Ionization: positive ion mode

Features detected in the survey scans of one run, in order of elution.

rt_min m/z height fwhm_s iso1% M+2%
7.94 166.105 4.4e3 30 - -
7.94 220.026 2.9e3 3 - -
7.94 452.517 6.4e3 3 34 -
7.94 812.613 5.6e3 8 - -
7.94 343.789 3.5e3 3 - -
7.94 328.319 2.6e3 3 - -
7.95 143.959 9.0e3 31 - -
7.95 147.931 5.4e3 13 - -
7.95 883.500 3.7e3 36 - -
7.95 894.561 2.3e3 21 56 -
7.96 428.335 7.8e3 29 - -
7.96 743.548 4.0e3 14 - -
7.96 866.529 2.9e3 32 - -
7.96 104.107 2.1e3 31 - -
7.96 145.954 3.9e3 29 - -
7.96 707.597 2.7e3 17 - -
7.96 700.529 2.2e3 3 - -
7.97 236.073 4.4e3 3 - -
7.97 604.438 2.4e3 32 - -
7.97 243.883 2.3e3 23 - -
7.98 494.362 7.1e3 2 - -
7.98 472.363 6.9e3 59 - -
7.98 835.662 2.3e3 5 - -
7.98 175.097 2.0e3 78 - -
7.98 236.073 4.4e3 3 - -
7.99 824.553 5.2e3 38 - -
7.99 667.561 2.9e3 4 - -
7.99 245.099 2.1e3 15 - -
7.99 489.362 7.2e3 78 - -
7.99 329.270 3.4e3 11 48 -
8.00 229.142 6.8e3 16 - -
8.01 280.098 6.5e3 26 - -
8.01 310.313 5.9e3 1 - -
8.01 382.319 3.0e3 12 - -
8.01 132.056 2.6e3 2 - -
8.01 796.517 5.5e3 37 - -
8.01 383.277 3.4e3 13 - -
8.01 542.356 2.7e3 4 - -
8.02 520.377 6.9e3 4 28 -
8.02 333.277 6.8e3 3 - -
8.02 111.020 5.1e3 32 - -
8.02 865.525 4.3e3 31 - -
8.02 389.198 3.4e3 3 - -
8.02 377.241 3.1e3 3 - -
8.02 327.199 2.1e3 22 - -
8.02 893.557 5.6e3 33 44 -
8.02 163.098 3.2e3 112 - -
8.02 575.504 2.4e3 16 - -
8.02 700.525 2.3e3 7 - -
8.02 622.445 2.2e3 11 - -
8.02 271.158 2.2e3 3 - -
8.03 422.302 6.1e3 5 19 -
8.03 478.328 3.7e3 4 - -
8.03 343.787 3.2e3 17 - -
8.03 321.315 2.2e3 7 - -
8.03 882.491 5.3e3 36 - -
8.03 360.322 2.3e3 6 - -
8.04 731.542 4.3e3 43 - -
8.04 750.536 3.1e3 42 - -
8.04 813.684 2.6e3 21 - -
8.05 217.104 6.9e3 3 - -
8.05 764.528 2.7e3 16 - -
8.05 112.017 2.1e3 37 - -
8.06 466.534 8.7e3 3 33 -
8.06 560.414 3.7e3 42 51 -
8.06 820.519 2.8e3 23 - -
8.06 800.546 2.1e3 23 - -
8.06 744.578 5.2e3 5 - -
8.06 774.609 4.1e3 44 26 -
8.08 450.291 7.4e3 87 - -
8.08 271.151 2.1e3 3 - -
8.08 812.610 6.4e3 23 - -
8.09 669.415 6.8e3 69 34 -
8.09 744.593 5.4e3 6 45 -
8.09 848.541 3.0e3 27 - -
8.09 835.601 2.6e3 40 83 -
8.09 158.154 2.5e3 120 - -
8.09 740.528 2.3e3 35 - -
8.09 282.277 2.3e3 2 - -
8.09 889.527 2.3e3 27 - -
8.09 796.623 2.2e3 5 46 -
8.09 395.220 1.0e4 3 20 37
8.09 794.589 6.2e3 24 - -
8.09 538.343 5.9e3 79 - -
8.09 301.075 5.0e3 74 - -
8.09 772.611 4.6e3 46 - -
8.09 876.570 3.6e3 28 53 -
8.09 718.572 3.3e3 43 - -
8.09 282.281 2.2e3 12 - -
8.10 625.390 1.2e4 56 32 -
8.10 220.026 3.3e3 3 - -
8.10 820.525 3.0e3 4 44 -
8.10 185.115 5.8e3 163 - -
8.11 766.567 4.6e3 6 - -
8.11 670.418 2.4e3 6 33 -
8.11 707.594 3.3e3 23 - -
8.11 735.586 3.0e3 35 29 -
8.12 400.304 3.8e3 51 - -
8.12 764.539 2.3e3 2 - -
8.12 833.587 9.1e3 38 82 -
8.12 229.139 6.4e3 3 - -
8.12 236.070 4.2e3 3 - -
8.12 797.514 2.1e3 34 - -
8.13 546.390 2.6e3 6 38 -
8.13 642.514 2.2e3 3 - -
8.14 811.599 7.5e3 44 - -
8.14 731.525 3.3e3 8 - -
8.14 218.151 3.1e3 38 - -
8.14 339.183 2.7e3 3 - -
8.15 265.253 3.8e3 3 - -
8.15 770.608 2.7e3 44 - -
8.15 790.545 2.2e3 3 - -
8.15 770.500 4.4e3 28 - -
8.15 480.550 4.3e3 3 32 -
8.15 380.209 4.2e3 3 27 42
8.15 598.490 2.8e3 3 - -
8.15 362.238 2.2e3 23 - -
8.16 748.525 5.8e3 29 54 -
8.16 670.422 2.5e3 14 - -
8.17 230.141 2.8e3 11 - -
8.17 167.991 2.2e3 22 - -
8.17 734.567 1.2e4 46 - -
8.18 681.574 5.6e3 3 41 -
8.18 554.462 3.3e3 3 31 -
8.18 460.273 2.5e3 24 - -
8.19 305.152 2.7e3 2 - -
8.19 510.433 2.4e3 3 - -
8.20 354.285 6.6e3 75 - -
8.20 651.566 4.6e3 3 41 -
8.20 851.553 4.0e3 7 - -
8.20 445.330 3.4e3 5 - -
8.20 510.439 2.6e3 3 - -
8.20 677.580 2.2e3 3 - -
8.20 560.419 3.1e3 5 - -
8.21 516.388 4.5e3 47 - -
8.21 327.195 2.1e3 9 - -
8.21 271.158 2.2e3 4 - -
8.22 719.626 9.6e3 3 42 -
8.22 534.391 2.3e3 25 - -
8.22 429.340 2.0e3 18 - -
8.23 383.203 6.0e3 25 - -
8.23 445.339 3.5e3 4 - -
8.23 471.332 3.2e3 10 - -
8.23 399.250 2.3e3 22 - -
8.23 496.375 2.3e3 3 - -
8.24 724.526 6.8e3 2 - -
8.27 578.422 2.1e3 3 - -
8.28 236.070 4.6e3 7 - -
8.28 349.182 2.4e3 31 - -
8.29 337.326 6.1e3 2 - -
8.29 319.299 4.7e3 3 23 -
8.29 794.583 2.9e3 3 - -
8.30 247.167 4.4e3 62 - -
8.30 568.566 2.3e3 4 38 -
8.30 713.444 2.2e3 23 - -
8.30 640.587 2.5e3 3 - -
8.31 217.104 7.0e3 15 - -
8.31 724.520 4.9e3 10 - -
8.31 245.099 2.1e3 40 - -
8.31 236.073 4.6e3 12 - -
8.32 610.576 5.1e3 3 37 -
8.33 494.317 7.3e3 42 20 -
8.33 707.589 2.2e3 2 - -
8.33 218.151 2.7e3 13 - -
8.33 177.113 2.3e3 45 - -
8.34 425.213 4.0e3 49 - -
8.34 195.156 2.1e3 68 - -
8.35 230.141 2.7e3 8 - -
8.35 149.081 4.9e3 125 - -
8.35 508.579 2.1e3 5 - -
8.36 812.614 2.7e3 2 - -
8.36 272.156 2.6e3 6 - -
8.36 171.150 2.1e3 10 - -
8.37 341.303 2.2e3 4 - -
8.37 312.090 4.5e3 4 17 24
8.39 217.107 6.9e3 2 - -
8.39 406.264 5.3e3 22 - -
8.39 220.023 4.4e3 44 - -
8.39 633.149 2.7e3 3 62 42
8.40 189.113 3.3e3 141 - -
8.40 812.601 2.5e3 3 - -
8.40 164.118 2.3e3 20 - -
8.40 560.410 2.1e3 4 - -
8.40 747.595 2.1e3 2 - -
8.40 236.073 4.4e3 2 - -
8.41 229.142 8.1e3 13 - -
8.41 136.021 4.6e3 171 - -
8.41 284.292 2.9e3 2 - -
8.43 357.137 6.5e3 83 - -
8.43 820.612 2.8e3 5 44 -
8.43 721.647 2.6e3 5 46 -
8.44 217.107 7.1e3 3 - -
8.45 229.139 7.9e3 21 - -
8.45 776.582 4.1e3 4 - -
8.45 730.536 3.2e3 9 - -
8.45 189.111 2.7e3 3 - -
8.45 686.434 2.4e3 6 30 -
8.46 516.389 2.8e3 9 - -
8.47 737.516 4.3e3 4 41 -
8.47 607.393 2.4e3 3 57 -
